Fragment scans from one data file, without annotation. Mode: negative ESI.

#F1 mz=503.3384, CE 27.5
x = [407.2945, 503.3379]
h = [1, 100]

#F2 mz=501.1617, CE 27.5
x = [59.0139, 61.9883, 71.0139, 73.0295, 78.9591, 85.0295, 89.0245, 96.9602, 96.9696, 101.0245, 107.0139, 123.0091, 125.0246, 125.0974, 129.0197, 137.0246, 152.0356, 169.0144, 187.0977, 193.0147, 201.1132, 211.0977, 229.1083, 259.1188, 289.1294, 313.0570, 349.1506, 466.1003]
h = [27, 9, 20, 7, 7, 11, 18, 13, 7, 16, 10, 15, 58, 51, 14, 11, 11, 88, 100, 15, 7, 18, 11, 7, 24, 14, 29, 10]

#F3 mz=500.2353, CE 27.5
x = [61.9884]
h = [100]

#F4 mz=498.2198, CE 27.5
x = [61.9884]
h = [100]

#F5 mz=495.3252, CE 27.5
x = [59.0138, 61.9883, 141.9258, 177.8228, 205.8617, 211.1336, 338.6942, 424.4969, 457.2983, 495.3242]
h = [75, 85, 37, 35, 43, 62, 41, 38, 41, 100]

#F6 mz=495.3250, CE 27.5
x = [64.8488, 70.3619, 70.3660, 107.8974, 300.9995, 495.3267]
h = [27, 53, 99, 32, 37, 100]

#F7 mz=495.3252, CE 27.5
x = [59.0137, 61.9883, 73.9739, 189.1181, 300.9992, 318.2973, 423.0583, 446.7857, 455.7053]
h = [85, 100, 66, 73, 83, 63, 78, 70, 66]

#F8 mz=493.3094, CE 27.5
x = [59.0139, 93.1044, 125.0247, 164.8967, 197.9879, 426.9855, 493.3048]
h = [95, 53, 62, 53, 71, 77, 100]

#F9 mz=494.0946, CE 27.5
x = [61.9884]
h = [100]

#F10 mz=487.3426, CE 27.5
x = [409.3113, 487.3430]
h = [1, 100]

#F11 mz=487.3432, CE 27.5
x = [71.0227, 487.3431]
h = [1, 100]

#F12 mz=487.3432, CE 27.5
x = [70.0275, 409.3120, 487.3433]
h = [1, 1, 100]

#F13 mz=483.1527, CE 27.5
x = [78.9591, 96.9602, 96.9697, 125.0245, 169.0145, 300.9995]
h = [23, 100, 47, 7, 10, 4]

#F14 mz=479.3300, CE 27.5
x = [50.0161, 71.5644, 71.5683, 95.5959, 149.2214, 316.3580, 462.5920]
h = [88, 100, 80, 84, 82, 95, 89]

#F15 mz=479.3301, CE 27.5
x = [63.0509, 69.3601, 69.3642, 99.9546, 150.5172, 208.2203, 219.5233]
h = [19, 100, 48, 18, 23, 20, 19]

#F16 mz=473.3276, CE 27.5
x = [69.3714, 395.2967, 473.3274]
h = [1, 1, 100]

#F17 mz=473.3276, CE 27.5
x = [59.0139, 70.0680, 318.2395, 427.3571, 473.3233]
h = [4, 2, 1, 1, 100]

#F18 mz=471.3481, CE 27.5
x = [70.8861, 244.9023, 471.3482]
h = [1, 1, 100]

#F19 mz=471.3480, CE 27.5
x = [69.7429, 471.3483]
h = [1, 100]

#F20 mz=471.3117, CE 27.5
x = [59.0138, 69.2516, 471.3115]
h = [1, 3, 100]

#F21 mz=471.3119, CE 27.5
x = [59.0135, 71.0501, 97.0657, 439.3237, 469.3278, 471.3078]
h = [1, 1, 1, 1, 1, 100]

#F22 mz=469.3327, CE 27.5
x = [71.0504, 405.3144, 469.3324]
h = [1, 1, 100]

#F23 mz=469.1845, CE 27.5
x = [78.9591, 96.9605, 96.9697, 116.0508, 125.0246, 145.0296, 160.0405, 169.0145, 204.0302]
h = [55, 16, 100, 3, 4, 12, 88, 4, 6]

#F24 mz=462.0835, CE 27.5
x = [59.0139, 61.9884, 167.1079, 299.9915, 300.9992, 400.0456, 402.0619, 403.0652, 462.0832]
h = [4, 4, 5, 9, 9, 5, 100, 10, 75]

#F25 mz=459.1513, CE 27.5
x = [59.0139, 71.0139, 85.0295, 89.0246, 96.9601, 99.0816, 101.0247, 107.0142, 113.0247, 119.0351, 123.0089, 125.0246, 135.0455, 145.0872, 151.0038, 161.0252, 161.0459, 163.1131, 168.0066, 169.0145, 211.0247, 219.1393, 235.0827, 271.0462, 307.1403, 308.1428, 372.1462, 459.1449]
h = [44, 25, 6, 15, 5, 16, 18, 8, 9, 7, 10, 29, 6, 60, 5, 5, 7, 26, 6, 29, 9, 8, 17, 9, 72, 4, 6, 100]

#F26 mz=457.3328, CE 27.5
x = [59.0138, 411.2908, 457.3331]
h = [1, 1, 100]

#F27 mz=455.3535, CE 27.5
x = [70.8812, 160.1002, 455.3535]
h = [1, 1, 100]

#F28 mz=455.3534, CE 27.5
x = [411.3243, 455.3535]
h = [1, 100]

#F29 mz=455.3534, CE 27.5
x = [407.3333, 455.3533]
h = [1, 100]

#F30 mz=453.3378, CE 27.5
x = [67.9955, 90.8704, 125.0245, 169.0137, 235.2521, 247.0253, 247.1173, 273.0056, 300.9994, 308.1567, 453.3379]
h = [1, 1, 1, 1, 1, 1, 1, 1, 1, 1, 100]

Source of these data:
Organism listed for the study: Punica granatum
Mass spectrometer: Q Exactive
Dataset: Reference metabolome of Punica granatum, several tissues, redundant spectra removed
